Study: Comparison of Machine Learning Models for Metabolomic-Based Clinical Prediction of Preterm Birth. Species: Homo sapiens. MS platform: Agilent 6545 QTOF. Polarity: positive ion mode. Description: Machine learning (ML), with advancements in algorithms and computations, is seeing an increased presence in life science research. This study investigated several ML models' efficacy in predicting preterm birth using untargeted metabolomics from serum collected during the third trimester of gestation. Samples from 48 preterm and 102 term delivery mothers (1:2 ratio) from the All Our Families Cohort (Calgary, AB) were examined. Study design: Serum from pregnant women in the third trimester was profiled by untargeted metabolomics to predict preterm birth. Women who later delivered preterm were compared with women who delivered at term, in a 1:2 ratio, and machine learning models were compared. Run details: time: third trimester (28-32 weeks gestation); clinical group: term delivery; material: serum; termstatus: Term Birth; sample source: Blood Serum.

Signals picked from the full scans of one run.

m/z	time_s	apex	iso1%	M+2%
236.999	77	1.9e3	-	-
174.991	77	1.9e3	-	-
180.101	77	1.8e3	-	-
89.070	77	1.5e3	-	-
188.092	77	1.3e3	-	-
323.027	77	1.3e3	-	-
172.133	77	1.0e3	-	-
206.138	77	1.0e3	-	-
212.999	77	1.0e3	-	-
230.137	77	1.0e3	-	-
209.089	77	9.3e2	-	-
224.089	77	9.0e2	-	-
223.106	77	7.8e2	-	-
103.994	77	7.8e2	-	-
139.074	77	7.8e2	-	-
171.112	77	7.3e2	-	-
268.959	77	6.8e2	-	-
128.106	77	6.5e2	-	-
307.098	77	6.4e2	-	-
319.098	77	6.3e2	-	-
221.032	77	4.3e3	8	-
305.119	77	3.2e3	12	-
261.093	77	2.0e3	-	-
172.040	77	2.0e3	-	-
143.032	77	1.4e3	-	-
273.093	77	1.2e3	-	-
176.549	77	8.6e2	-	-
226.044	77	7.7e2	-	-
254.099	77	7.4e2	-	-
150.018	78	3.5e3	14	-
245.099	78	2.4e3	-	-
316.135	78	2.1e3	-	-
170.012	78	1.0e3	-	-
185.041	78	1.0e3	-	-
124.508	78	9.6e2	-	-
210.111	78	9.0e2	-	-
110.974	78	8.0e2	-	-
118.026	78	7.9e2	-	-
207.044	78	6.6e2	-	-
176.030	78	1.1e3	-	-
226.068	78	9.0e2	-	-
170.091	78	8.7e2	-	-
126.026	78	7.2e2	-	-
138.052	78	1.9e3	-	-
162.018	78	1.3e3	-	-
218.070	78	8.7e2	-	-
326.991	78	8.7e2	-	-
244.993	79	3.9e3	-	-
234.999	79	8.4e2	-	-
193.973	79	1.2e3	-	-
357.006	79	9.3e2	-	-
337.040	79	2.5e3	11	-
141.066	79	8.2e2	-	-
159.027	80	3.2e3	8	-
131.929	80	7.1e2	-	-
159.062	81	2.4e3	-	-
201.072	81	1.4e3	-	-
262.095	82	7.6e2	-	-
259.024	82	1.1e3	-	-
229.067	83	4.5e3	-	-
215.069	83	2.3e3	-	-
174.122	83	7.3e2	-	-
200.089	83	2.4e3	-	-
216.049	84	1.4e3	-	-
136.048	84	6.4e2	-	-
213.036	84	1.0e3	-	-
115.075	84	6.2e2	-	-
134.107	84	1.8e3	-	-
176.066	84	1.4e3	-	-
269.053	85	2.8e3	-	-
186.037	85	9.6e2	-	-
104.039	86	8.4e2	-	-
81.009	86	9.1e2	-	-
286.043	86	8.0e2	-	-
188.000	87	1.4e3	-	-
139.978	87	6.3e2	-	-
117.054	88	1.5e3	-	-
66.004	88	2.2e3	-	-
137.019	88	1.2e3	-	-
86.517	89	2.1e3	-	-
219.017	89	9.1e2	-	-
146.117	89	8.4e2	-	-
163.017	89	6.7e2	-	-
154.030	89	1.5e3	-	-
191.971	89	7.0e2	-	-
85.498	89	6.4e2	-	-
244.080	89	1.4e3	-	-
225.058	89	8.8e2	-	-
249.028	90	1.7e3	-	-
228.083	91	2.9e3	-	-
284.098	91	9.2e2	-	-
175.059	91	7.4e2	-	-
224.127	91	6.5e2	-	-
162.997	91	1.1e3	-	-
213.123	92	2.1e3	-	-
230.138	92	6.2e2	-	-
327.190	92	1.2e3	-	-
176.029	92	1.1e3	-	-
201.030	92	6.8e2	-	-
269.087	93	2.6e3	-	-
316.136	93	4.6e3	15	-
250.104	93	1.1e3	-	-
307.043	93	9.3e2	-	-
191.023	93	6.8e2	-	-
258.133	93	6.7e2	-	-
154.084	94	2.5e3	-	-
269.185	94	6.6e2	-	-
393.189	94	6.2e2	-	-
176.066	94	4.4e3	-	-
109.076	95	2.1e3	-	-
280.091	95	1.7e3	-	-
262.095	95	1.6e3	-	-
216.054	95	1.3e3	-	-
100.075	95	7.9e2	-	-
312.119	95	6.8e2	-	-
232.025	95	6.7e2	-	-
128.070	95	4.2e3	-	-
242.099	95	1.2e3	-	-
365.140	96	1.2e3	-	-
163.047	96	2.0e3	-	-
321.160	97	1.2e3	-	-
258.094	97	9.6e2	-	-
260.112	98	9.7e2	-	-
234.133	98	1.1e3	-	-
98.059	98	8.9e2	-	-
252.088	99	1.0e3	-	-
200.060	100	8.5e2	-	-
186.055	100	7.1e2	-	-
241.067	102	1.3e3	-	-
150.052	102	1.3e3	-	-
251.135	102	1.3e3	-	-
203.088	102	1.2e3	-	-
152.069	102	2.2e3	-	-
204.123	102	2.1e3	-	-
88.076	103	9.3e2	-	-
129.065	103	8.4e2	-	-
245.099	103	3.3e3	12	11
200.127	103	1.2e3	-	-
225.123	104	7.1e2	-	-
153.065	104	4.2e3	-	-
185.078	104	2.1e3	-	-
146.117	104	1.3e3	-	-
165.063	105	8.0e2	-	-
175.059	106	3.4e3	-	-
237.034	106	2.5e3	-	-
162.036	106	2.2e3	-	-
323.064	106	8.0e2	-	-
213.073	107	2.5e3	-	-
327.094	107	1.3e3	-	-
116.012	107	1.1e3	-	-
197.078	107	6.5e2	-	-
275.047	107	3.5e3	10	-
97.991	107	1.9e3	-	-
112.990	107	1.4e3	-	-
219.053	107	1.3e3	-	-
281.053	107	1.1e3	-	-
166.047	107	7.3e2	-	-
98.014	107	6.5e2	-	-
196.058	107	6.4e2	-	-
247.048	107	3.4e3	10	-
395.058	107	3.3e3	13	-
155.068	107	2.4e3	-	-
293.053	107	1.9e3	-	-
69.033	107	1.6e3	-	-
253.066	107	1.3e3	-	-
238.104	107	1.1e3	-	-
351.095	107	8.8e2	-	-
320.025	107	8.2e2	-	-
107.541	107	8.0e2	-	-
521.087	107	7.8e2	-	-
277.094	107	7.3e2	-	-
127.036	107	7.0e2	-	-
205.996	107	7.0e2	-	-
241.026	107	6.7e2	-	-
236.050	107	6.7e2	-	-
262.012	107	6.6e2	-	-
288.074	107	6.5e2	-	-
343.034	107	6.2e2	-	-
269.030	108	3.8e3	9	-
166.017	108	2.6e3	-	-
109.023	108	1.9e3	-	-
303.035	108	1.2e3	-	-
339.095	108	1.1e3	-	-
164.920	108	1.0e3	-	-
217.038	108	1.0e3	-	-
210.988	108	9.5e2	-	-
143.001	108	9.3e2	-	-
69.515	108	8.6e2	-	-
373.076	108	7.3e2	-	-
411.030	108	6.5e2	-	-
87.028	108	6.3e2	-	-
133.051	108	3.1e3	-	-
184.027	108	2.3e3	-	-
190.045	108	1.6e3	-	-
181.989	108	1.1e3	-	-
221.060	108	7.1e2	-	-
233.060	108	6.3e2	-	-
361.076	108	2.9e3	-	-
72.937	108	2.3e3	-	-
190.107	108	8.7e2	-	-
